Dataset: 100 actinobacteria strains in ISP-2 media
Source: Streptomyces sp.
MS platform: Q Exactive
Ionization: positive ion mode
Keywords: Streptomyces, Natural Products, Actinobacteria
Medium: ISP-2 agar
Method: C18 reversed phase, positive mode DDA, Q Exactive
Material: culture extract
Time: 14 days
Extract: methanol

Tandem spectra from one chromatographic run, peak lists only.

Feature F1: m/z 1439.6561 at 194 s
144.045	5
159.955	5
434.045	6
510.189	5
512.209	13
533.241	7
539.205	6
707.016	6
1090.782	6
1111.895	7
1167.786	6
1328.179	5
1439.653	100

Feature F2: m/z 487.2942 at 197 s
116.070	10
118.068	22
229.155	15
231.152	56
232.156	4
259.147	100
260.151	7
372.231	20

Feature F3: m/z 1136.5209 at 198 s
155.082	7
186.124	7
201.123	7
214.118	5
284.124	63
312.155	12
369.213	28
397.208	68
429.234	8
468.281	13
478.266	7
496.276	40
542.319	5
593.293	6
610.319	12
625.319	15
694.341	5
709.387	11
807.423	8
825.434	100
826.437	17
923.411	22

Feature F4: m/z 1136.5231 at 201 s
155.082	6
186.124	6
201.123	8
284.124	58
330.165	5
369.213	26
397.208	71
429.234	9
468.281	12
478.266	7
496.276	31
527.211	6
593.291	8
610.317	8
625.319	17
694.340	5
709.388	6
712.350	5
807.424	7
825.435	100
826.439	16
923.411	21

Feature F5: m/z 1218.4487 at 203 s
109.028	100
127.039	35
141.055	44
145.049	10
159.065	12
169.049	59
187.060	35
201.076	8
205.071	48
215.091	20
229.071	8
247.081	11
253.071	6
267.086	6
275.112	8
285.097	9
295.081	8
313.092	6
327.107	13
345.118	7
391.123	10
461.164	7

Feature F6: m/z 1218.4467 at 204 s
109.028	100
111.044	6
127.039	39
141.054	47
145.049	10
159.065	11
169.049	68
187.060	37
201.076	7
205.071	49
215.091	18
229.070	8
235.060	6
247.081	11
253.070	7
267.086	7
271.081	6
275.113	6
285.096	9
313.092	9
327.107	10
391.123	7

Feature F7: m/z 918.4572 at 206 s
120.081	38
183.149	38
186.124	15
211.144	63
214.118	18
215.103	15
262.118	54
263.103	13
269.150	22
344.181	100
361.187	22
377.145	64
415.234	16
431.192	16
448.219	29
459.187	17
476.214	92
477.217	17
530.260	46
547.287	19
558.256	12
575.282	42

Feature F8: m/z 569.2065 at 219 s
174.055	5
215.139	3
306.106	14
320.121	14
323.106	3
440.164	100
441.167	17
449.164	27
450.167	4
569.206	41

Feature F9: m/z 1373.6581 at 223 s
167.081	9
185.092	4
212.103	43
229.155	100
343.197	7
401.182	5
419.192	7
440.250	41
470.203	6
498.197	6
516.207	11
534.219	35
553.333	9
605.255	7
647.304	10
730.341	7
803.323	6
821.330	7
898.395	5
906.422	5
916.404	9
934.414	13

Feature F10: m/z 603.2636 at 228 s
116.071	27
167.081	5
217.133	100
218.137	22
245.128	50
246.132	15
257.095	5
263.139	6
340.132	35
341.136	11
360.191	10
361.195	5
459.206	4

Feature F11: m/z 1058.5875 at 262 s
120.081	40
217.133	19
245.128	53
328.198	12
342.145	13
356.193	19
358.212	63
360.155	100
413.238	10
424.255	11
443.302	14
445.244	20
455.229	11
469.277	19
471.296	22
473.239	75
542.332	10
586.322	61
657.360	44
714.382	19
783.403	10
828.423	12

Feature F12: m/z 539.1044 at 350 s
144.044	100
145.048	5
219.059	4
231.059	6
247.053	26
263.048	4
291.043	20
305.041	5
368.073	16

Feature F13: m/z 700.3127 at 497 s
659.287	100
660.290	23
700.314	18

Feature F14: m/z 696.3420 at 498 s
393.086	3
525.180	31
526.183	4
581.243	100
582.246	17
637.305	30
638.308	6

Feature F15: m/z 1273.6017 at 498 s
525.180	29
581.243	100
582.244	8
637.306	30

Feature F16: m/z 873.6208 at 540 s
315.157	4
441.297	93
442.301	11
455.313	100
456.316	15
496.340	4
